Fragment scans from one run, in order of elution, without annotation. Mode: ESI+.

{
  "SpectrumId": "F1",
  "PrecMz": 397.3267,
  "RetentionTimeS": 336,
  "peak_list": [[115.9611,7],[133.9711,8],[149.0170,6],[321.3232,6],[379.3139,100],[380.3127,33],[381.3175,12],[397.3247,31]]
}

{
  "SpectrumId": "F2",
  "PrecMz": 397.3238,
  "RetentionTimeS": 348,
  "peak_list": [[133.9698,9],[145.0437,5],[213.0568,4],[215.0219,5],[321.3316,3],[331.9558,3],[379.3135,100],[380.3166,31],[381.3174,8],[397.3244,20]]
}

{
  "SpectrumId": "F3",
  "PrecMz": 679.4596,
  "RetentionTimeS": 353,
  "peak_list": [[184.0748,22],[333.2051,3],[337.1064,7],[365.1359,10],[383.2591,3],[677.4548,3],[679.4611,100]]
}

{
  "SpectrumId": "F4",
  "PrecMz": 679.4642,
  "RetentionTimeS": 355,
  "peak_list": [[184.0746,45],[337.1042,14],[365.1416,12],[622.0327,6],[679.4610,100]]
}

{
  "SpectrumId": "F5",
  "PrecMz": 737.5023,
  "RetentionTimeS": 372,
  "peak_list": [[104.1019,3],[184.0734,27],[622.0398,3],[737.5017,100]]
}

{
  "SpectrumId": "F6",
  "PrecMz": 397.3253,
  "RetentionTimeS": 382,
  "peak_list": [[133.9726,3],[145.0425,3],[296.2950,19],[297.2983,2],[321.3340,4],[379.3141,100],[380.2708,2],[380.3162,30],[381.3187,5],[397.3247,12]]
}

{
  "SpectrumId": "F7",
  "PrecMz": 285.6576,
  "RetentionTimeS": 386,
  "peak_list": [[86.0965,14],[104.1063,60],[149.0104,36],[172.9484,23],[184.0730,100],[190.9632,58],[198.9678,28],[216.9778,60],[228.9770,36],[246.9928,30]]
}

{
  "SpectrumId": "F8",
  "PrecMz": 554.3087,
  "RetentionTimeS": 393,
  "peak_list": [[184.0737,13],[242.2845,100],[243.2894,11],[313.2790,7],[389.3059,5],[413.2922,19],[414.3065,4],[475.2231,5],[509.2651,6],[551.3478,5]]
}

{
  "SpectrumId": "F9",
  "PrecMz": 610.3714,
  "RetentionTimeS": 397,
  "peak_list": [[184.0738,44],[185.0766,3],[317.2094,100],[318.2130,18],[319.2200,3],[610.3729,4]]
}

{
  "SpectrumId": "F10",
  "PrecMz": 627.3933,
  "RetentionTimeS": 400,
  "peak_list": [[184.0736,26],[317.2092,14],[337.1049,16],[337.2331,7],[351.1853,41],[352.1876,6],[369.1953,100],[370.1980,22],[624.0353,12],[627.3938,26]]
}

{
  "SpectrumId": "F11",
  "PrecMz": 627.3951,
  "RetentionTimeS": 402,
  "peak_list": [[184.0731,100],[317.2106,28],[337.1053,29],[337.2330,15],[351.1840,35],[369.1964,90],[370.2014,18],[624.0343,87],[625.0329,14],[627.3971,20]]
}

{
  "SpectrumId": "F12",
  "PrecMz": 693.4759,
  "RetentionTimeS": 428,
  "peak_list": [[125.0005,3],[144.0661,6],[184.0735,100],[185.0745,9],[311.2339,2],[341.3077,6],[511.3635,5],[555.3918,2],[691.3973,2],[693.4751,66]]
}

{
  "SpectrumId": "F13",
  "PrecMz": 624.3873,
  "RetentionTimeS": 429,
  "peak_list": [[184.0738,8],[393.9716,2],[413.9777,2],[415.9723,2],[455.9873,2],[475.9932,2],[477.9901,4],[540.0068,11],[558.0167,4],[622.0296,100]]
}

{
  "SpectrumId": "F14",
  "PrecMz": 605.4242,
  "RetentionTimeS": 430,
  "peak_list": [[104.1071,2],[184.0728,57],[185.0766,2],[341.3073,5],[342.3105,8],[465.3588,6],[466.3578,2],[467.3389,3],[561.2810,2],[605.4244,100]]
}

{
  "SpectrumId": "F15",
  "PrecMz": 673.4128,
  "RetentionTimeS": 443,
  "peak_list": [[184.0732,100],[431.1880,17],[489.3523,21],[490.3644,9],[543.2779,42],[557.2960,21],[558.2939,13],[613.3472,11],[650.3854,9],[671.0743,10]]
}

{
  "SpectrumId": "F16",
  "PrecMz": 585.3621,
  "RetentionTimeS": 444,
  "peak_list": [[184.0708,9],[197.0786,10],[199.0595,10],[271.1171,8],[343.1365,20],[455.2240,27],[469.2407,100],[470.2432,23],[567.3536,9],[585.3639,46]]
}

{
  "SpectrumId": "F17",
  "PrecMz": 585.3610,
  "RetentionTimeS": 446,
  "peak_list": [[184.0704,20],[227.0911,14],[271.1167,14],[343.1367,29],[455.2258,100],[456.2281,24],[469.2419,65],[470.2385,20],[567.3542,14],[585.3649,69]]
}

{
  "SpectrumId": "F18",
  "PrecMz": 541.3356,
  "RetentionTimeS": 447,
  "peak_list": [[155.0312,20],[183.0626,14],[197.0779,14],[227.0901,24],[299.1093,57],[411.1982,75],[412.2031,14],[425.2154,100],[426.2171,27],[541.3366,31]]
}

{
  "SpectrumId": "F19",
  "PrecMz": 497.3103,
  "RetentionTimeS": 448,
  "peak_list": [[183.0655,11],[191.0222,13],[197.0805,9],[255.0853,23],[269.1019,8],[367.1750,17],[381.1885,100],[382.1951,18],[479.2981,8],[497.3104,13]]
}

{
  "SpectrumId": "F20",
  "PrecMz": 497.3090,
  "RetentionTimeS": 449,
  "peak_list": [[139.0362,15],[183.0625,15],[191.0227,13],[197.0775,27],[255.0856,53],[269.1012,18],[367.1726,52],[368.1774,13],[381.1883,100],[382.1943,22]]
}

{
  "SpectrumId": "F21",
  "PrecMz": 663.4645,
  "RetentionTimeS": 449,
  "peak_list": [[86.0964,1],[171.0129,3],[184.0730,33],[309.2770,2],[341.3097,1],[367.2658,1],[479.3383,2],[506.3653,1],[622.0249,2],[663.4666,100]]
}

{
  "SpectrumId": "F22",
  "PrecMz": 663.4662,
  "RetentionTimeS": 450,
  "peak_list": [[133.0869,1],[171.0148,3],[184.0736,30],[185.0761,1],[309.2782,1],[391.3029,1],[479.3387,1],[622.0249,3],[661.3514,1],[663.4671,100]]
}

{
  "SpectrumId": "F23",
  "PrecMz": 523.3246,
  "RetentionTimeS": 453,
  "peak_list": [[89.0593,7],[133.0856,11],[177.1138,5],[184.0724,6],[327.2039,6],[341.3060,6],[342.3077,2],[503.2752,2],[521.3381,2],[523.3240,100]]
}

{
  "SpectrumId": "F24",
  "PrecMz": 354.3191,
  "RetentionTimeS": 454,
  "peak_list": [[61.0122,67],[79.0220,45],[93.0375,54],[95.0164,59],[99.0622,27],[117.0733,100],[131.0878,36],[135.0817,37],[313.2936,38],[331.3047,28]]
}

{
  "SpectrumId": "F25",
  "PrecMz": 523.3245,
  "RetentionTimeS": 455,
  "peak_list": [[133.0863,8],[184.0769,5],[341.3022,9],[503.2687,2],[506.3572,2],[523.3246,100]]
}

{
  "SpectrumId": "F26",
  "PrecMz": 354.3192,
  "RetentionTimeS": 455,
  "peak_list": [[61.0126,39],[75.0268,30],[77.0061,46],[79.0210,47],[93.0355,60],[95.0146,39],[117.0731,100],[131.0863,43],[135.0836,35],[147.0847,30]]
}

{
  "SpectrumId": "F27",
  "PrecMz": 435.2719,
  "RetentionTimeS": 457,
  "peak_list": [[156.9998,12],[184.0681,6],[247.0111,5],[433.3205,5],[435.2693,100]]
}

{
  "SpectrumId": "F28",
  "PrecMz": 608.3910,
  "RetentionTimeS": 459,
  "peak_list": [[81.0691,9],[184.0744,51],[185.0788,5],[201.1142,6],[267.2718,7],[341.3026,7],[465.3609,5],[467.3745,100],[468.3784,31],[469.3797,5]]
}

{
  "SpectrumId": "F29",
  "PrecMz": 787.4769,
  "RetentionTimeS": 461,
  "peak_list": [[184.0735,48],[309.2788,12],[310.2889,5],[645.4650,5],[785.4650,29],[787.4776,100]]
}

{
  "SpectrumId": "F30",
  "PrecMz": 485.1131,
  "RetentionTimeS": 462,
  "peak_list": [[223.0610,4],[224.0644,6],[225.0413,6],[227.0442,5],[299.0679,6],[301.0583,7],[302.0534,4],[303.0584,4],[483.2611,6],[485.1137,100]]
}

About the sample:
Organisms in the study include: Mus musculus, Trypanosoma cruzi
Instrument: impact
Sample: method: LC-MS C18 positive ESI, maXis Impact
